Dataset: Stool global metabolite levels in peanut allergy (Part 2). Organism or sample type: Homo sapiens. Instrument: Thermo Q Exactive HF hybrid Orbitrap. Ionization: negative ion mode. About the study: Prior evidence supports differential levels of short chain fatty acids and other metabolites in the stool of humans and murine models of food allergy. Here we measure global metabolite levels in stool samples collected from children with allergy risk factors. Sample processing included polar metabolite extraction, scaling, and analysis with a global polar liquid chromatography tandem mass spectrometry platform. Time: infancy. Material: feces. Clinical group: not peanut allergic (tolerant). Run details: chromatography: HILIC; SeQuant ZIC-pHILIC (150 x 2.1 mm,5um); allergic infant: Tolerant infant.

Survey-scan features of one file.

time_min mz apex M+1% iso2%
3.01 199.1700 7.2e5 8 -
3.01 236.1340 3.8e5 32 -
3.01 333.2073 3.7e5 19 -
3.01 311.2229 3.0e5 20 -
3.01 254.1252 2.9e5 - -
3.03 171.1384 1.1e7 8 -
3.03 319.1915 2.0e6 15 -
3.03 225.1044 8.8e5 19 -
3.03 427.1796 7.5e5 23 -
3.03 233.1197 4.3e5 25 -
3.03 345.2103 4.2e5 21 -
3.05 213.0859 3.4e6 19 -
3.05 255.1331 1.0e6 29 -
3.05 261.1149 8.8e5 24 -
3.05 531.2994 2.9e5 33 -
3.09 227.1197 1.3e7 25 -
3.09 305.1760 5.9e5 16 -
3.09 455.2473 5.2e5 24 -
3.09 228.1175 3.9e5 32 -
3.09 429.1952 2.7e5 - -
3.11 262.1226 4.9e5 25 -
3.13 157.1228 1.1e6 5 -
3.15 295.1915 7.5e5 14 -
3.18 375.2906 2.5e6 19 2
3.18 321.2071 1.3e6 16 -
3.18 213.1040 1.2e6 16 -
3.20 389.2702 3.2e6 20 -
3.20 245.0670 2.1e6 16 -
3.20 143.1069 1.7e6 - -
3.20 305.1184 1.1e6 20 -
3.20 247.1626 3.6e5 - -
3.20 244.1314 3.2e5 24 -
3.20 251.2017 2.8e5 - -
3.24 233.1016 1.6e6 26 -
3.24 275.1488 7.8e5 33 -
3.24 283.1299 7.5e5 11 -
3.24 287.6117 6.0e5 - -
3.24 418.2134 3.0e5 29 -
3.24 342.2396 2.5e5 - -
3.27 252.5725 3.7e6 17 -
3.27 329.2335 3.5e6 12 -
3.27 277.1446 1.4e6 11 -
3.27 295.1186 4.9e5 - -
3.27 254.0724 4.8e5 23 -
3.27 317.1144 3.4e5 - -
3.27 245.9357 2.9e5 - -
3.30 211.1449 6.5e5 11 -
3.30 212.0961 5.5e5 21 -
3.30 327.2174 4.2e5 - -
3.30 208.0975 2.6e5 - -
3.33 187.0065 1.2e6 6 -
3.33 403.2701 1.0e6 22 -
3.33 301.1556 6.7e5 16 -
3.33 391.4227 6.1e5 25 -
3.33 257.1659 3.3e5 - -
3.33 291.1602 3.2e5 - -
3.33 264.1382 3.2e5 38 -
3.36 783.5773 1.9e6 48 12
3.36 277.1556 1.1e6 19 27
3.36 297.1713 1.1e6 35 -
3.36 214.1082 5.8e5 - -
3.36 445.1901 4.4e5 24 -
3.36 313.1082 4.1e5 23 -
3.36 237.1130 3.9e5 - -
3.36 392.1480 3.0e5 - -
3.36 595.3507 2.8e5 - -
3.36 301.0864 2.5e5 - -
3.36 222.0803 2.5e5 - -
3.39 391.2857 1.6e8 27 3
3.39 296.1635 1.1e7 28 -
3.39 246.0747 2.3e6 21 -
3.39 593.3349 1.6e6 42 -
3.39 263.1298 1.0e6 19 -
3.39 449.3271 8.8e5 32 -
3.39 301.1443 8.8e5 - -
3.39 231.0513 7.9e5 23 -
3.39 238.1082 7.7e5 - -
3.39 305.1869 6.9e5 15 -
3.39 129.0913 6.1e5 - -
3.39 281.1759 5.2e5 - -
3.39 437.2904 4.6e5 - -
3.39 379.2129 4.5e5 11 -
3.39 395.1968 4.1e5 24 -
3.39 159.1020 3.6e5 - -
3.39 463.3065 2.8e5 39 -
3.39 153.0186 2.7e5 - -
3.39 475.2673 2.5e5 41 -
3.43 234.1095 4.1e7 25 -
3.43 199.0758 1.9e7 10 -
3.43 295.1557 1.8e7 31 -
3.43 399.1480 4.3e6 18 -
3.43 591.3189 3.5e6 32 -
3.43 312.1929 2.0e6 15 -
3.43 469.2263 1.8e6 23 -
3.43 269.1138 1.3e6 17 -
3.43 164.9775 7.0e5 - -
3.43 195.0771 7.0e5 - -
3.43 93.0334 7.0e5 - -
3.43 352.1877 6.1e5 34 -
3.43 177.0750 5.9e5 21 -
